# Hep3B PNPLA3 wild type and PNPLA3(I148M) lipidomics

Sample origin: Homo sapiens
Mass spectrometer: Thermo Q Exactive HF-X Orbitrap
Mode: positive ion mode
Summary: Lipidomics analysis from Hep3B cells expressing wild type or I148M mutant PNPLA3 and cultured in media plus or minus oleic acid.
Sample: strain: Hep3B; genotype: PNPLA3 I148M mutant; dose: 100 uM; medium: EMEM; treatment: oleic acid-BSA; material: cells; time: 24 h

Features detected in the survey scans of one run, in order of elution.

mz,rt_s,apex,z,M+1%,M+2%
974.948,1389,7.4e5,1,73,34
1331.250,1392,2.4e6,1,104,51
1241.021,1392,9.9e5,1,101,54
760.690,1392,7.8e5,-,-,-
948.931,1393,1.2e6,1,72,25
778.745,1393,8.4e5,-,-,-
978.942,1394,1.5e6,1,71,26
1044.990,1398,2.5e6,1,71,28
922.916,1398,8.2e5,1,67,25
1492.370,1402,2.8e6,1,122,65
757.684,1402,1.1e6,1,71,-
1470.395,1402,9.0e5,1,141,76
779.739,1403,1.5e6,1,62,20
1104.045,1403,1.4e6,1,79,37
808.754,1403,1.3e6,1,62,18
257.226,1403,7.1e5,-,-,-
243.211,1403,6.8e5,-,-,-
1514.438,1403,1.2e6,1,87,52
760.675,1403,7.4e5,-,-,-
1281.052,1404,4.8e6,1,95,47
1018.973,1404,4.2e6,1,75,29
778.744,1404,7.3e5,-,-,-
1513.437,1404,6.1e5,-,-,-
438.227,1404,5.2e5,-,-,-
992.958,1412,4.2e6,1,70,24
1028.915,1412,6.6e5,-,-,-
369.352,1417,4.3e6,1,31,-
1435.391,1417,1.2e6,1,112,63
877.804,1420,1.3e6,-,-,-
546.285,1420,7.1e5,-,-,-
1399.313,1424,8.4e5,1,108,56
1073.021,1428,6.5e5,1,75,25
271.151,1429,1.6e6,-,-,-
760.676,1430,6.9e5,-,-,-
343.173,1435,5.2e5,-,-,-
369.351,1442,7.5e6,1,32,4
1543.484,1442,3.2e6,1,120,66
780.759,1442,2.5e6,1,64,19
211.133,1449,7.5e5,-,-,-
369.351,1461,6.0e6,1,29,5
1491.453,1461,2.3e6,1,122,68
754.743,1461,8.3e5,1,52,16
663.640,1465,7.2e5,-,-,-
234.097,1485,1.1e6,-,-,-
717.612,1489,9.3e5,-,-,-
760.690,1494,8.0e5,-,-,-
504.041,1499,7.7e5,1,18,-
760.674,1499,5.7e5,-,-,-
213.087,1501,1.4e6,-,-,-
707.605,1501,1.2e6,-,-,-
217.105,1501,1.1e6,-,-,-
441.297,1501,5.5e5,1,27,-
215.125,1501,5.3e5,-,-,-
226.952,1502,5.4e6,1,3,-
294.939,1502,1.5e6,-,-,-
362.926,1502,1.2e6,-,-,-
430.914,1502,1.1e6,-,-,-
498.901,1502,7.3e5,-,-,-
288.922,1503,1.4e6,-,-,-
272.944,1503,9.5e5,1,16,15
242.926,1503,8.8e5,-,-,-
220.935,1503,7.8e5,-,-,-
356.909,1503,5.6e5,-,-,-
249.155,1504,1.1e6,1,15,11
265.132,1504,5.7e5,-,-,-
230.124,1505,1.7e6,1,12,17
211.093,1506,5.9e5,1,9,-
205.075,1509,5.9e5,1,9,-
246.101,1510,2.9e6,1,10,-
760.585,1510,7.9e5,1,44,13
786.601,1510,6.5e5,1,52,30
227.070,1511,4.2e6,1,9,1
285.217,1511,5.6e5,1,17,-
316.002,1512,7.3e5,1,9,3
208.039,1519,2.0e6,1,8,1
